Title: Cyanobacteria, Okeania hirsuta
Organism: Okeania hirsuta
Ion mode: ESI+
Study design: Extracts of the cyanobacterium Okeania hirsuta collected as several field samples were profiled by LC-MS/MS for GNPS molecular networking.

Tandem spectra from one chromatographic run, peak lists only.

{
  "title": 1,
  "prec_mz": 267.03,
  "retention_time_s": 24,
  "mzs": [261.184,254.901,249.273,248.199,243.747,242.779,239.020,224.180,220.917,211.134,209.189,207.880,207.220,206.226,205.081,199.091,195.063,193.181,189.133,187.151,181.219,175.136,172.963,165.110,155.069,151.011,147.068,137.075],
  "intensities": [135,132,999,421,688,243,143,304,202,380,134,153,483,163,136,317,185,131,312,232,143,409,175,213,243,161,193,130]
}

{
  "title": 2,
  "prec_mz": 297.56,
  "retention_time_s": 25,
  "mzs": [282.728,280.121,279.206,275.076,271.863,270.120,269.041,262.325,261.183,253.258,251.215,240.201,237.104,236.299,234.912,233.049,229.172,222.995,213.144,209.185,201.079,196.833,182.914,160.983,159.069,140.979,139.092,95.060],
  "intensities": [135,57,999,82,80,59,221,111,454,108,198,73,101,156,114,78,135,121,60,65,108,96,78,502,51,53,71,87]
}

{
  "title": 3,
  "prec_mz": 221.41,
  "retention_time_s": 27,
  "mzs": [209.986,209.034,204.002,203.056,198.962,197.830,195.191,193.009,188.772,180.107,179.211,177.103,175.142,162.824,161.145,151.176,149.001,147.083,145.182,137.156,133.043,118.973,111.031,109.098,107.035,104.900,95.086,90.881],
  "intensities": [71,47,184,999,48,64,29,281,39,49,175,56,367,217,155,124,132,115,37,78,106,30,41,61,62,29,51,150]
}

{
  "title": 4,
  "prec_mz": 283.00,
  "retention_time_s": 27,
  "mzs": [270.856,268.797,265.151,263.969,259.319,251.239,247.294,240.181,239.080,237.178,214.863,213.133,206.889,187.010,135.133],
  "intensities": [22,35,258,51,999,32,82,35,77,91,21,26,27,22,22]
}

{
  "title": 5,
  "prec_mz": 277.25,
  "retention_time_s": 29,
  "mzs": [268.877,262.146,259.165,255.013,253.029,249.072,244.789,241.119,235.147,233.097,230.816,226.264,221.225,218.907,218.002,204.879,202.838,194.941,189.205,187.013,183.210,178.957,161.089,153.042,149.130,108.850,107.073,95.020],
  "intensities": [64,85,999,149,174,247,43,273,446,95,49,38,37,183,119,243,158,115,51,79,64,130,95,57,157,46,66,36]
}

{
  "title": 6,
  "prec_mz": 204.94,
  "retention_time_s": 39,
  "mzs": [189.222,188.154,186.967,186.074,178.953,177.051,176.084,171.846,166.832,162.866,161.928,160.961,158.028,152.960,149.047,148.084,146.950,145.155,135.087,134.021,133.080,122.112,121.128,119.088,108.941,106.124,105.041,94.970],
  "intensities": [823,122,999,137,165,645,639,224,85,540,690,427,116,152,492,779,134,239,557,278,329,167,203,132,154,109,187,193]
}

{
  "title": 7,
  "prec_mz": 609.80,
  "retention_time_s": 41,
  "mzs": [591.036,576.898,488.901,371.897,370.943,355.097,298.799,298.194,284.874,268.983],
  "intensities": [36,57,31,21,103,999,66,34,182,66]
}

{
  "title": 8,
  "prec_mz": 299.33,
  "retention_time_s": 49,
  "mzs": [293.053,291.874,290.950,286.181,284.952,282.024,281.330,271.093,269.703,263.193,260.713,258.868,252.719,240.281,233.166,229.182,221.142,215.251,213.989,211.942,201.103,187.130,174.834,169.154,166.970,162.911,151.069,131.083],
  "intensities": [186,222,223,206,264,203,777,144,87,314,91,98,999,305,109,359,247,133,88,766,113,191,169,406,165,395,100,151]
}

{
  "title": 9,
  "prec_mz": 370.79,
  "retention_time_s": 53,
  "mzs": [367.789,361.062,357.657,355.143,353.092,352.037,346.896,345.990,342.952,341.792,335.135,332.366,328.230,326.955,324.143,313.207,311.976,310.371,301.031,299.065,276.112,263.937,259.048,257.028,255.115,245.224,147.139,128.101],
  "intensities": [567,118,100,121,590,473,381,132,293,96,160,227,185,255,135,98,113,176,98,99,132,105,999,100,132,101,152,103]
}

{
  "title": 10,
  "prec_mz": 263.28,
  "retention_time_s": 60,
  "mzs": [256.729,254.889,253.915,253.161,251.203,250.112,246.209,244.892,236.019,235.055,232.085,231.179,226.916,222.008,221.252,219.095,217.024,204.058,203.123,191.078,187.016,179.075,175.146,173.004,169.073,167.097,163.116,153.022],
  "intensities": [311,63,129,70,61,77,199,999,48,436,59,105,258,46,73,554,108,97,121,60,57,83,67,43,44,120,64,150]
}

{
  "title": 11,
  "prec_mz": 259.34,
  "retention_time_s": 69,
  "mzs": [248.256,247.218,244.834,244.033,243.106,241.186,234.917,232.265,231.047,228.983,223.021,222.142,216.914,214.974,212.912,203.101,200.091,191.095,187.080,184.971,176.896,175.179,165.133,160.206,149.139,143.016,140.898,133.133],
  "intensities": [171,65,65,23,78,494,153,47,155,38,203,42,51,38,103,100,73,48,78,47,89,999,96,45,24,34,65,77]
}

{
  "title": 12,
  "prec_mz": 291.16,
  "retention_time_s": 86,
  "mzs": [277.021,273.202,271.042,267.998,267.272,264.164,262.852,261.753,255.277,247.113,245.180,235.216,232.968,231.067,223.046,221.149,219.081,217.214,216.039,210.018,196.849,180.036,177.079,175.205,165.192,162.157,161.048,111.142],
  "intensities": [33,999,52,104,324,43,64,36,66,57,68,37,132,154,33,70,41,191,32,54,36,32,48,55,52,35,129,51]
}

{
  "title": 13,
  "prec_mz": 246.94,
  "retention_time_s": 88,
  "mzs": [239.893,223.798],
  "intensities": [26,999]
}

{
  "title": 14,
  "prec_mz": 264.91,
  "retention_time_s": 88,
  "mzs": [248.135,247.109,246.129,240.724,234.168,222.828,220.219,217.183,214.035,205.841,204.876,203.872,202.942,201.862,200.933,194.159,192.901,190.875,189.084,187.841,186.901,175.128,162.181,159.118,148.897,147.836,130.008,121.143],
  "intensities": [38,484,530,176,35,47,62,62,35,999,400,199,94,110,46,176,293,143,195,462,91,95,38,74,36,128,36,41]
}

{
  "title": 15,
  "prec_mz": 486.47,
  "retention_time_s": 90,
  "mzs": [478.819,477.651,473.208,468.846,468.000,467.189,466.018,456.854,444.741,438.672,436.497,435.144,429.013,427.874,412.487,370.855,369.762,368.799,368.054,367.443,348.865,334.768,332.787,330.768,329.700,304.768,217.975,174.929],
  "intensities": [199,142,193,374,648,615,317,215,148,263,226,145,174,133,184,414,245,719,221,202,224,184,999,701,176,179,194,396]
}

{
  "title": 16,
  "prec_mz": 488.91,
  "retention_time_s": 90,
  "mzs": [470.677,469.840,468.122,465.256,452.732,450.883,446.180,430.459,419.100,417.928,411.499,372.756,372.145,370.798,370.175,358.260,356.436,353.270,352.256,336.788,334.742,332.963,330.294,327.133,308.851,293.103,290.868,256.851],
  "intensities": [654,999,232,392,242,192,468,880,122,174,125,944,196,668,233,122,149,204,125,604,542,129,306,152,264,129,203,854]
}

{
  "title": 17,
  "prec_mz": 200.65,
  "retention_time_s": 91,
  "mzs": [183.092,182.054,176.800,156.028,155.003,154.041,82.943],
  "intensities": [25,200,28,23,111,999,362]
}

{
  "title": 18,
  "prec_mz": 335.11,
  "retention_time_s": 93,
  "mzs": [317.063,316.222,314.723,314.002,306.816,304.912,303.154,299.142,296.909,289.092,278.972,276.883,274.860,256.966,250.217,244.838,236.921,232.862,218.811,216.893,214.838,209.150,198.824,196.798,124.871,98.869],
  "intensities": [231,389,131,107,38,46,92,150,125,26,33,158,486,50,45,295,23,49,213,219,59,25,999,84,28,318]
}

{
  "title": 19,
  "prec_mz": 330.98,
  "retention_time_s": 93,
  "mzs": [325.346,324.054,313.051,312.180,310.799,305.855,294.736,294.091,288.916,287.292,284.817,281.304,274.206,272.892,250.827,249.991,237.028,235.046,231.212,214.761,210.955,199.005,198.256,167.822,158.003,136.073,114.895,98.929],
  "intensities": [74,40,90,239,65,41,54,65,40,39,50,48,42,280,41,64,104,42,259,274,66,99,77,49,48,80,53,999]
}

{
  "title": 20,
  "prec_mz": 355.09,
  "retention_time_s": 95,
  "mzs": [324.746,296.734,294.785,238.751,236.782,234.983,200.866,198.876],
  "intensities": [24,999,694,77,159,51,23,37]
}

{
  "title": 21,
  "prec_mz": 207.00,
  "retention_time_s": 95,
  "mzs": [164.960,164.167,147.919,146.997,87.015,85.966,84.040],
  "intensities": [24,84,75,999,27,165,29]
}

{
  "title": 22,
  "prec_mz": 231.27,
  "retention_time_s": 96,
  "mzs": [213.111,189.105,187.118,172.009,153.835,144.104,130.039,127.991,126.012,102.042,85.922,84.957,84.017],
  "intensities": [142,213,32,999,175,46,865,107,487,21,42,100,401]
}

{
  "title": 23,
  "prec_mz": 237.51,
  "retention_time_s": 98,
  "mzs": [223.060,219.174,205.030,200.927,192.908,178.034,177.048,162.090,146.814,144.967,137.998,135.043,104.884,98.996,98.039,82.947,80.868],
  "intensities": [58,67,31,36,30,61,90,25,74,87,39,34,42,59,38,948,999]
}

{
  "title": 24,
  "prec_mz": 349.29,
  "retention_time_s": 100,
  "mzs": [331.121,316.939,312.676,308.217,305.335,302.769,301.694,299.042,291.762,290.771,289.019,287.197,280.944,273.002,263.103,261.209,258.957,232.751,231.117,222.766,216.993,206.140,203.102,193.965,187.157,184.050,172.881,157.053],
  "intensities": [365,292,91,71,350,61,149,96,89,813,196,255,391,195,73,507,131,999,86,257,228,37,61,38,215,84,56,47]
}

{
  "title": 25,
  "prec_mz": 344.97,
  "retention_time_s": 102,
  "mzs": [301.197,276.903,256.922,226.847,218.893,216.949,208.870,184.093,139.961],
  "intensities": [76,38,34,90,399,384,49,999,128]
}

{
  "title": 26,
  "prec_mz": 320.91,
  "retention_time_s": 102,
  "mzs": [303.222,292.839,284.879,276.942,276.060,275.005,262.806,262.175,261.009,260.282,252.952,232.834,206.919,206.019,204.872,184.051,162.028,140.029],
  "intensities": [53,22,48,20,26,25,714,84,52,30,788,48,115,215,161,999,22,26]
}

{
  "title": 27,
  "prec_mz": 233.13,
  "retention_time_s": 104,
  "mzs": [215.272,214.083,191.234,190.087,189.054,188.097,174.935,174.061,173.085,172.034,164.944,155.853,154.940,153.995,145.053,144.129,132.081,131.017,130.077,128.009,126.916,125.964,102.039,85.939,84.969,83.966],
  "intensities": [24,204,23,257,44,70,57,137,999,382,39,29,244,116,43,45,114,778,596,94,593,418,35,124,378,399]
}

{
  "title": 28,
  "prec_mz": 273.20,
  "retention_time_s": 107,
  "mzs": [255.103,245.115,227.043,222.112,215.145,214.022,204.847,157.036,155.024,146.915,140.084,90.874],
  "intensities": [204,42,32,48,30,30,999,22,28,32,30,328]
}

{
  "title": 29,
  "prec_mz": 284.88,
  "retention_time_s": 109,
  "mzs": [279.961,279.244,278.208,274.212,273.289,270.714,267.084,266.013,260.749,255.725,254.864,249.088,242.756,240.739,240.093,239.118,232.079,224.920,224.148,223.017,216.862,200.893,169.057,159.020,148.992,87.989],
  "intensities": [42,48,44,27,25,64,143,75,155,31,26,41,23,20,24,101,31,66,36,44,999,24,27,87,82,23]
}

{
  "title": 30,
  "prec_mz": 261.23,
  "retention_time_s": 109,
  "mzs": [242.995,237.812,232.970,229.230,216.973,203.160,202.055,200.809,199.823,184.122,182.114,173.108,171.999,170.013,160.061,155.180,154.139,151.878,150.115,142.098,134.887,128.109,127.153,126.117,125.016,99.904,84.094,82.042],
  "intensities": [483,224,379,325,176,188,817,428,97,402,135,152,152,169,168,124,156,106,999,231,544,111,148,196,198,173,241,130]
}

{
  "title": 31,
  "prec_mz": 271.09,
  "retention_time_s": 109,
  "mzs": [268.311,265.298,260.803,254.062,252.974,251.953,247.906,242.081,227.195,215.056,213.029,210.926,209.148,202.954,201.952,201.210,192.079,190.941,187.031,173.168,168.831,158.116,156.874,134.914,96.923,95.109,82.894,81.062],
  "intensities": [131,56,58,56,547,88,54,66,78,66,196,116,68,332,999,205,45,70,129,92,78,138,177,466,57,70,67,87]
}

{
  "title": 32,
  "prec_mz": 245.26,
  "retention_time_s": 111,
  "mzs": [227.118,213.158,201.034,198.987,189.180,186.033,168.026,144.105,142.108,139.982,129.967,125.952,86.057,84.991,83.955,82.901,80.936,74.058],
  "intensities": [83,28,46,24,99,999,134,92,48,250,923,98,51,29,360,28,57,47]
}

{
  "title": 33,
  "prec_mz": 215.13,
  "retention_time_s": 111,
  "mzs": [209.757,204.863,204.207,198.176,197.080,191.846,191.100,187.035,178.928,173.180,171.208,169.104,158.952,158.009,156.954,155.101,145.112,143.028,140.984,139.098,128.979,112.949,111.945,106.966,105.052,100.945,96.880,81.035],
  "intensities": [208,38,41,31,232,40,66,999,64,99,48,237,243,84,231,35,54,31,142,181,53,57,46,24,21,61,879,38]
}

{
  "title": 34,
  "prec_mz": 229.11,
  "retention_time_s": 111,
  "mzs": [218.836,216.815,215.131,211.063,205.768,201.083,200.081,192.917,190.834,187.136,183.163,172.978,171.194,170.160,162.825,161.006,157.002,152.870,151.014,141.915,135.059,130.026,129.117,123.085,117.094,112.869,87.984,80.956],
  "intensities": [178,153,140,632,240,315,817,114,116,178,156,215,94,109,166,220,83,152,741,110,144,108,82,106,81,999,153,234]
}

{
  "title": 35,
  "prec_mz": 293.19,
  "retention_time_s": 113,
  "mzs": [278.752,276.096,275.137,270.777,260.997,257.013,254.970,248.882,247.220,242.746,238.833,234.899,233.139,224.849,221.134,216.118,209.117,203.040,188.888,181.057,177.079,175.087,167.084,165.034,135.028,100.973,98.877,96.869],
  "intensities": [101,71,478,106,40,201,61,66,153,50,85,210,123,999,71,42,51,53,49,47,183,142,61,50,39,46,272,153]
}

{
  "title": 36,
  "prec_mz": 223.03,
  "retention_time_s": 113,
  "mzs": [205.195,199.837,195.122,193.101,191.179,187.046,184.929,181.040,179.085,177.069,167.028,164.923,162.993,149.091,145.096,139.043,135.010,118.957,116.924,96.885],
  "intensities": [146,42,36,27,41,23,29,36,23,31,20,762,139,42,27,31,21,56,25,999]
}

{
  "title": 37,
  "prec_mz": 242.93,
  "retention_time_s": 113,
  "mzs": [232.296,227.242,225.112,224.048,219.875,217.006,215.163,213.907,206.998,205.045,199.152,197.882,197.100,187.184,184.961,184.085,183.153,176.834,175.018,173.950,173.138,163.077,161.075,156.883,146.897,141.003,137.006,107.024],
  "intensities": [104,127,999,491,128,111,208,236,254,90,183,111,108,74,327,127,67,65,346,70,103,348,102,108,154,119,88,109]
}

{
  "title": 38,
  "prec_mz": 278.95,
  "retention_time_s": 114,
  "mzs": [267.705,264.967,264.321,261.140,260.311,255.755,250.868,250.185,249.065,246.822,242.829,232.957,232.237,221.091,220.114,219.019,218.254,210.976,204.842,204.069,201.011,164.958,163.036,162.137,161.017,150.878,148.946,96.872],
  "intensities": [93,81,146,400,100,400,380,197,73,102,339,133,137,169,168,305,207,138,999,248,154,447,227,118,223,130,326,352]
}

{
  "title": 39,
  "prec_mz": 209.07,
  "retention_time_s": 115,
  "mzs": [191.121,190.185,188.781,185.896,184.925,181.068,180.174,172.934,166.927,165.020,163.051,151.912,151.030,149.005,148.139,146.976,146.072,139.078,135.068,128.975,124.907,123.908,122.979,103.141,96.963,88.106,82.910,80.909],
  "intensities": [547,332,52,125,69,220,111,217,514,108,142,74,155,232,192,85,254,271,71,54,58,47,76,48,70,119,916,999]
}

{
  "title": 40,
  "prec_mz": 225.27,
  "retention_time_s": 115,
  "mzs": [219.857,219.252,210.813,207.089,197.041,193.150,189.056,186.867,183.210,180.921,179.173,175.219,167.034,165.004,162.915,161.019,159.102,157.026,149.000,147.033,137.082,122.939,112.957,109.062,104.958,98.950,94.967,81.007],
  "intensities": [34,82,28,455,227,63,262,34,24,55,71,30,140,709,62,32,50,41,31,104,66,51,23,29,43,999,30,33]
}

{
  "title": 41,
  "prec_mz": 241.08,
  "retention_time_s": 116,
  "mzs": [230.885,226.874,223.853,223.055,214.949,213.126,208.995,200.898,199.047,195.848,191.124,185.005,182.892,180.881,179.906,174.871,173.145,166.067,164.930,159.115,157.022,152.947,135.125,114.935,114.022,109.084,86.115,84.100],
  "intensities": [88,41,35,999,36,290,90,34,263,126,51,135,415,564,146,94,69,406,73,58,99,45,91,58,77,91,47,69]
}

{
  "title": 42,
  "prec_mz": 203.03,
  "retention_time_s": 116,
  "mzs": [192.922,186.057,184.985,184.073,179.797,179.062,175.106,172.871,170.995,162.183,161.169,160.209,159.071,157.196,155.999,147.045,144.975,143.170,142.086,134.982,133.005,129.064,123.086,120.998,119.098,107.120,105.088,97.127],
  "intensities": [44,25,180,150,100,40,452,66,237,62,329,149,74,174,44,999,34,42,26,135,307,30,43,119,195,93,146,31]
}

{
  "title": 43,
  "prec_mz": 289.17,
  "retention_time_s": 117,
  "mzs": [271.228,265.821,265.141,260.772,259.763,252.911,251.093,244.836,242.829,233.210,231.214,229.006,224.941,220.926,215.070,205.129,202.807,201.131,199.085,190.981,187.024,177.029,175.117,172.956,163.109,160.859,159.051,123.102],
  "intensities": [999,52,68,193,84,65,100,40,134,53,150,101,43,204,98,339,57,56,57,141,47,164,41,131,149,115,95,68]
}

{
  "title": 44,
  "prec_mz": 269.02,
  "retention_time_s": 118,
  "mzs": [263.005,257.985,251.192,250.290,244.905,233.132,229.806,222.900,219.123,211.012,207.939,205.079,201.038,198.889,193.838,187.981,186.181,185.152,169.102,159.007,154.992,146.931,144.941,136.009,135.131,132.919,96.932,80.889],
  "intensities": [80,68,999,395,117,95,74,93,146,258,106,348,573,78,155,106,73,66,79,120,80,74,62,98,62,227,200,143]
}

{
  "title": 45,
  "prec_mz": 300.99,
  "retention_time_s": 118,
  "mzs": [298.949,288.773,283.158,277.870,277.164,274.900,268.122,264.855,259.060,256.289,255.174,254.248,245.015,244.255,242.957,232.951,229.068,226.207,221.067,200.894,189.153,185.047,182.142,181.067,175.058,164.850,112.949,96.916],
  "intensities": [145,147,689,218,102,134,100,294,187,158,411,352,182,105,860,999,78,75,147,109,113,136,170,76,627,556,97,720]
}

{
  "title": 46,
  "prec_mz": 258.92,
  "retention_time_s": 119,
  "mzs": [241.165,239.980,231.159,225.983,214.997,213.126,200.773,200.020,198.874,175.125,158.008,153.950,140.988,130.041,126.088,84.067],
  "intensities": [58,50,201,20,43,77,74,999,113,23,204,601,31,115,576,304]
}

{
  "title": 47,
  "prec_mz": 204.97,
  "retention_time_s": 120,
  "mzs": [196.129,190.999,189.207,187.122,177.006,175.925,173.074,171.956,165.039,163.151,162.054,161.121,159.125,158.065,149.042,147.958,146.968,145.091,135.114,132.038,123.041,121.074,120.010,118.996,107.043,104.860,96.043,90.957],
  "intensities": [107,217,289,999,841,192,85,465,115,228,276,269,545,170,397,233,580,266,274,170,175,120,113,135,94,133,100,996]
}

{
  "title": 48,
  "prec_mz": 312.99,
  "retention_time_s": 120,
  "mzs": [298.214,295.163,293.355,284.854,284.251,277.105,270.314,268.063,267.125,254.732,253.153,250.814,244.966,238.992,238.180,225.100,222.909,219.221,215.102,204.945,204.220,198.916,196.975,180.989,177.064,176.090,149.030,91.086],
  "intensities": [125,387,75,103,101,115,88,60,151,250,211,371,126,254,130,75,62,80,58,999,238,168,232,55,197,101,564,53]
}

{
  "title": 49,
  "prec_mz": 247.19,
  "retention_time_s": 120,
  "mzs": [230.183,228.896,223.825,218.973,217.946,215.137,204.882,188.889,187.981,187.151,183.986,179.004,177.200,174.787,173.179,159.114,154.964,119.091,117.864,112.987,108.897,82.959,80.977],
  "intensities": [123,573,111,194,31,999,81,103,39,116,59,42,62,35,79,30,44,27,448,21,30,29,48]
}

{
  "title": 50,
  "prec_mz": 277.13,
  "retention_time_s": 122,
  "mzs": [259.170,248.904,248.267,245.090,235.252,233.278,230.864,224.855,220.920,219.200,218.186,217.057,208.828,206.009,173.153,160.931,159.023,145.028],
  "intensities": [999,60,28,176,89,50,31,27,37,63,30,71,60,30,24,143,21,28]
}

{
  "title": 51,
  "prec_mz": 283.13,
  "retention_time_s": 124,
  "mzs": [268.906,268.190,266.244,265.176,264.073,254.236,251.014,244.996,241.281,239.034,237.005,224.989,222.844,215.112,206.896,202.782,198.844,196.147,195.076,183.053,177.089,170.894,164.883,156.965,153.092,135.999,133.004,97.020],
  "intensities": [92,70,111,999,190,94,120,122,69,747,249,511,303,99,124,84,89,152,315,73,250,83,247,117,96,71,513,78]
}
